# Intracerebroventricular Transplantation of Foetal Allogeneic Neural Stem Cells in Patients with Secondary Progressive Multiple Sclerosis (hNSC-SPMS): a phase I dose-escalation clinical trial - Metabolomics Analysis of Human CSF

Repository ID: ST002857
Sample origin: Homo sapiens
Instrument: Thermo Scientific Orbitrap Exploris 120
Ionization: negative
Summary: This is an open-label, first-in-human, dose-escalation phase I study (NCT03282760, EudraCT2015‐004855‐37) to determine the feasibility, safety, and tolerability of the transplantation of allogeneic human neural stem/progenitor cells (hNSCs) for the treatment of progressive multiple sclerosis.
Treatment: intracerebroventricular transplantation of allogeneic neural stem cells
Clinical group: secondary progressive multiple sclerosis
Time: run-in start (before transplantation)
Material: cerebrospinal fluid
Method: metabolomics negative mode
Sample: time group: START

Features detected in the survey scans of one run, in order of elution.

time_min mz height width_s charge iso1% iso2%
0.03 93.021 7.9e4 2 - - -
0.04 116.972 1.4e5 3 - - -
0.06 87.009 1.0e5 2 - - -
0.08 93.021 8.8e4 2 - - -
0.11 116.972 1.4e5 13 - - -
0.11 87.009 1.1e5 6 - - -
0.12 93.021 9.1e4 2 - - -
0.13 93.021 9.3e4 1 - - -
0.14 115.076 9.2e4 5 - - -
0.18 93.021 9.6e4 2 - - -
0.22 93.021 9.7e4 2 - - -
0.24 115.040 1.0e5 2 - - -
0.24 93.021 9.5e4 2 - - -
0.24 87.009 1.1e5 21 - - -
0.25 68.014 1.6e5 31 - - -
0.25 109.041 6.1e4 6 - - -
0.30 94.981 1.4e5 12 - - -
0.30 93.021 1.2e5 4 - - -
0.30 96.960 1.8e5 2 - - -
0.31 116.972 1.3e5 2 - - -
0.31 159.015 8.2e4 16 - - -
0.31 115.040 1.1e5 8 - - -
0.33 96.960 1.9e5 2 - - -
0.34 116.972 1.3e5 4 - - -
0.34 86.025 1.2e5 31 - - -
0.35 101.061 9.2e4 25 - - -
0.36 93.021 1.1e5 2 - - -
0.39 93.021 1.0e5 1 - - -
0.42 116.972 1.4e5 6 - - -
0.42 93.021 1.0e5 3 - - -
0.42 124.040 6.7e4 21 - - -
0.44 166.994 7.9e4 13 - - -
0.47 93.021 1.0e5 1 - - -
0.49 101.061 8.7e4 3 - - -
0.49 93.021 1.2e5 2 - - -
0.50 94.981 1.2e5 4 - - -
0.51 116.973 1.5e5 2 - - -
0.51 93.021 1.0e5 1 - - -
0.55 325.065 6.8e4 4 - - -
0.55 156.960 1.8e5 2 - - -
0.55 432.126 7.4e4 3 - - -
0.56 244.940 6.0e5 2 1 5 -
0.56 200.950 3.0e5 2 - - -
0.56 98.956 1.2e5 1 - - -
0.56 94.981 1.1e5 4 - - -
0.56 216.854 1.0e5 2 - - -
0.56 245.940 6.6e4 1 - - -
0.56 215.559 1.1e5 2 2 20 -
0.56 149.010 7.1e4 22 - - -
0.56 120.032 2.3e5 33 - - -
0.57 203.947 3.7e5 3 1 7 -
0.57 87.009 2.5e5 2 - - -
0.57 115.040 1.3e5 8 - - -
0.57 329.940 1.1e5 2 - - -
0.57 118.942 1.0e5 2 - - -
0.57 254.949 9.9e4 2 - - -
0.57 101.061 9.1e4 6 - - -
0.57 403.009 8.3e4 2 - - -
0.57 271.057 8.2e4 6 - - -
0.57 299.093 7.7e4 4 - - -
0.57 246.939 6.1e5 3 1 7 38
0.57 247.937 1.6e5 2 - - -
0.57 294.993 1.1e5 3 - - -
0.57 401.051 1.1e5 3 - - -
0.57 121.030 6.6e4 33 - - -
0.57 310.953 6.1e4 3 - - -
0.58 306.961 1.2e6 3 1 11 37
0.58 184.955 6.6e5 2 - - -
0.58 288.988 5.8e5 2 1 8 -
0.58 290.945 4.7e5 2 - - -
0.58 202.950 3.4e5 3 1 7 38
0.58 213.002 3.0e5 2 - - -
0.58 85.029 2.4e5 3 - - -
0.58 273.010 1.8e5 2 - - -
0.58 293.943 1.3e5 3 - - -
0.58 345.905 1.3e5 2 - - -
0.58 439.964 1.3e5 2 - - -
0.58 196.885 1.1e5 2 - - -
0.58 328.943 1.1e5 3 - - -
0.58 157.123 1.1e5 10 - - -
0.58 438.966 1.0e5 2 - - -
0.58 292.945 9.9e4 3 - - -
0.58 113.036 9.1e4 8 - - -
0.58 326.934 9.0e4 2 - - -
0.58 461.146 8.8e4 2 - - -
0.58 109.041 8.5e4 4 - - -
0.58 346.902 7.4e4 2 - - -
0.58 185.955 6.9e4 2 - - -
0.58 140.965 6.9e4 2 - - -
0.58 194.928 3.5e5 3 - - -
0.58 310.969 2.5e5 2 - - -
0.58 115.051 1.5e5 23 - - -
0.58 344.907 1.3e5 2 - - -
0.58 155.002 1.1e5 5 - - -
0.58 115.076 1.1e5 26 - - -
0.58 168.999 1.1e5 2 - - -
0.58 405.029 8.8e4 2 - - -
0.58 436.048 7.5e4 3 - - -
0.59 136.892 1.3e6 2 - - -
0.59 254.982 2.9e5 4 - - -
0.59 285.911 2.7e5 3 - - -
0.59 132.900 2.3e5 2 - - -
0.59 264.943 2.2e5 2 - - -
0.59 248.978 2.2e5 1 - - -
0.59 192.958 1.7e5 1 - - -
0.60 138.971 1.4e6 3 - - -
0.60 237.007 7.4e5 3 1 8 6
0.60 260.078 6.5e5 3 1 16 -
0.60 283.914 5.5e5 4 - - -
0.60 435.045 4.8e5 4 - - -
0.60 161.046 4.5e5 5 - - -
0.60 135.895 4.3e5 3 - - -
0.60 98.956 2.9e5 4 - - -
0.60 216.909 2.5e5 3 - - -
0.60 289.068 2.1e5 5 - - -
0.60 210.029 2.0e5 3 - - -
0.60 137.892 2.0e5 2 - - -
0.60 208.857 1.6e5 2 - - -
0.60 188.056 1.4e5 4 - - -
0.60 207.015 1.1e5 3 - - -
0.60 261.073 1.1e5 3 - - -
0.60 154.999 1.0e5 3 - - -
0.60 176.981 9.4e4 2 - - -
0.60 266.940 8.2e4 3 - - -
0.60 140.967 8.2e4 2 - - -
0.60 170.884 7.8e4 3 - - -
0.60 188.856 7.7e4 1 - - -
0.60 116.972 6.9e4 2 - - -
0.60 154.906 6.9e4 2 - - -
0.60 293.045 6.1e4 3 - - -
0.60 129.019 1.1e6 4 1 6 -
0.60 85.029 4.5e5 1 - - -
0.60 154.919 3.5e5 2 - - -
0.60 133.014 2.8e5 3 - - -
0.60 174.041 2.7e5 3 - - -
0.60 209.030 2.0e5 3 - - -
0.60 206.860 1.9e5 2 - - -
0.60 302.052 1.5e5 2 - - -
0.60 145.014 1.5e5 3 - - -
0.60 189.004 1.3e5 3 - - -
0.60 177.041 9.8e4 3 - - -
0.60 285.073 5.0e5 5 1 16 -
0.60 481.660 2.5e5 6 2 46 -
0.60 242.067 2.4e5 5 - - -
0.60 178.905 2.4e5 4 - - -
0.60 132.937 1.8e5 2 - - -
0.60 259.022 1.8e5 3 - - -
0.60 195.811 1.7e5 2 - - -
0.60 130.999 1.3e5 3 - - -
0.60 158.939 1.3e5 2 - - -
0.60 156.916 1.2e5 2 - - -
0.60 217.016 9.2e4 3 - - -
0.60 209.013 7.5e4 3 - - -
0.60 250.963 6.8e4 2 - - -
0.60 229.047 6.6e4 2 - - -
0.61 87.009 8.3e5 2 1 5 -
0.61 599.194 1.9e5 5 1 25 -
0.61 78.959 1.2e5 2 - - -
0.61 236.023 7.7e4 4 - - -
0.61 289.115 7.5e4 3 - - -
0.61 366.250 6.1e4 2 - - -
0.61 193.035 3.7e5 3 - - -
0.61 193.026 2.1e5 3 - - -
0.61 128.035 1.5e5 2 - - -
0.61 839.003 1.0e5 3 - - -
0.61 264.055 7.7e4 3 - - -
0.61 275.125 7.6e4 3 - - -
0.61 784.004 7.4e4 2 - - -
0.61 767.335 7.2e4 2 - - -
0.61 189.495 6.2e4 5 - - -
0.62 126.965 7.1e5 72 - - -
0.62 202.072 5.4e5 4 - - -
0.62 309.102 3.7e5 4 - - -
0.62 179.903 1.9e5 4 - - -
0.62 693.335 1.6e5 1 - - -
0.62 98.967 1.5e5 4 - - -
0.62 355.088 1.3e5 3 - - -
0.62 147.959 1.3e5 38 - - -
0.62 189.040 1.2e5 2 - - -
0.62 543.159 1.1e5 2 2 56 -
0.62 326.065 1.1e5 3 - - -
0.62 221.013 1.1e5 3 - - -
0.62 137.034 9.6e4 4 - - -
0.62 152.996 9.4e4 3 - - -
0.62 621.999 7.9e4 2 - - -
0.62 180.901 7.8e4 3 - - -
0.62 721.147 7.5e4 4 - - -
0.62 274.105 9.7e5 3 1 11 -
0.62 267.072 4.6e5 3 1 17 -
0.62 205.035 4.5e5 4 1 8 -
0.62 333.059 3.2e5 3 - - -
0.62 167.045 3.0e5 2 - - -
0.62 498.093 2.7e5 4 - - -
0.62 558.168 2.4e5 3 1 19 -
0.62 231.099 2.3e5 3 - - -
0.62 694.001 2.1e5 2 - - -
0.62 225.062 1.8e5 3 - - -
0.62 423.074 1.7e5 4 - - -
0.62 290.088 1.5e5 3 - - -
0.62 197.022 1.4e5 3 - - -
